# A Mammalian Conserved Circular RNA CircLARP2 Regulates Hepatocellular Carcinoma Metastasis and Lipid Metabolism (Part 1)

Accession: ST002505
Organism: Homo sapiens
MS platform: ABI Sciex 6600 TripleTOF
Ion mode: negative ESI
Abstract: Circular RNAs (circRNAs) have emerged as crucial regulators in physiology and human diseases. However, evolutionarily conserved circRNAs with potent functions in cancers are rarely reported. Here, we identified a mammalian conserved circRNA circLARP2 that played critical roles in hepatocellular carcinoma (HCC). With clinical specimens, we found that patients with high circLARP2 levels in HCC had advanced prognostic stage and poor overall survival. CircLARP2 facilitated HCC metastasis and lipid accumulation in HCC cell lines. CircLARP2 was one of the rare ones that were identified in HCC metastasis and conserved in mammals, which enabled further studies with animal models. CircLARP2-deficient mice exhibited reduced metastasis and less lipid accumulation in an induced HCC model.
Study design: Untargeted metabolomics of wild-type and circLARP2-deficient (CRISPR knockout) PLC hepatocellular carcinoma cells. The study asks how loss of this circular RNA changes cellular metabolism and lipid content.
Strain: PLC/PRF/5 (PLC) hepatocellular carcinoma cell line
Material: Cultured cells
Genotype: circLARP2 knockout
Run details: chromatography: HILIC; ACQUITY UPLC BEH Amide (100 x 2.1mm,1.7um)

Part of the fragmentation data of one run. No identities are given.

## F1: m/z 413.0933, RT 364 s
```
195.0471/100
167.0430/50
204.9684/50
249.0357/50
353.2104/50
```

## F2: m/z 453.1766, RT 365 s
```
193.0740/100
215.0493/100
215.0637/100
228.9278/100
310.9292/100
333.1151/100
```

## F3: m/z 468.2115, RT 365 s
```
128.0356/100
211.1050/100
468.2071/100
126.0180/50
155.0409/50
200.0515/50
224.0956/50
226.0793/50
259.9992/50
349.0844/50
438.1551/50
438.1875/50
```

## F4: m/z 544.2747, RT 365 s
```
500.2484/100
544.2700/78
300.1618/10
411.1942/7
501.2609/7
```

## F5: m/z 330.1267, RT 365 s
```
78.9563/100
177.1022/67
221.0978/67
92.0488/33
96.9729/33
100.0381/33
109.0147/33
118.0484/33
126.0149/33
136.0334/33
171.0016/33
203.1079/33
265.1496/33
```

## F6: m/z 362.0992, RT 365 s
```
131.0470/100
145.0627/100
175.0717/75
74.0265/50
107.0169/50
175.0809/50
195.0530/50
84.0463/25
104.0320/25
146.0680/25
164.0294/25
171.0825/25
```

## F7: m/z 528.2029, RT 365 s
```
145.0593/100
109.0426/20
113.0208/20
127.0454/20
143.0322/20
172.0709/20
```

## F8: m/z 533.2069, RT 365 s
```
392.1641/100
171.0788/41
414.1487/20
119.0336/10
167.0376/10
179.0504/10
294.1091/10
347.9146/10
```

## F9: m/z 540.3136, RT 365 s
```
540.3076/100
392.1558/27
426.2661/27
523.2802/27
113.0357/18
145.0948/18
294.9145/18
146.1020/9
522.3035/9
533.1945/9
```

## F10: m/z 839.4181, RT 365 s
```
839.4124/100
540.2945/15
540.3076/11
795.3946/11
707.3158/8
795.4144/8
426.2632/4
523.2673/4
540.3337/4
751.3331/4
```

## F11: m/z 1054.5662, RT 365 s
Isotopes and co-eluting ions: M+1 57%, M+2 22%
```
839.4449/100
839.4124/50
1024.5515/50
```

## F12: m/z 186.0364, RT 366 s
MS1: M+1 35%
```
74.0229/100
104.0334/55
```
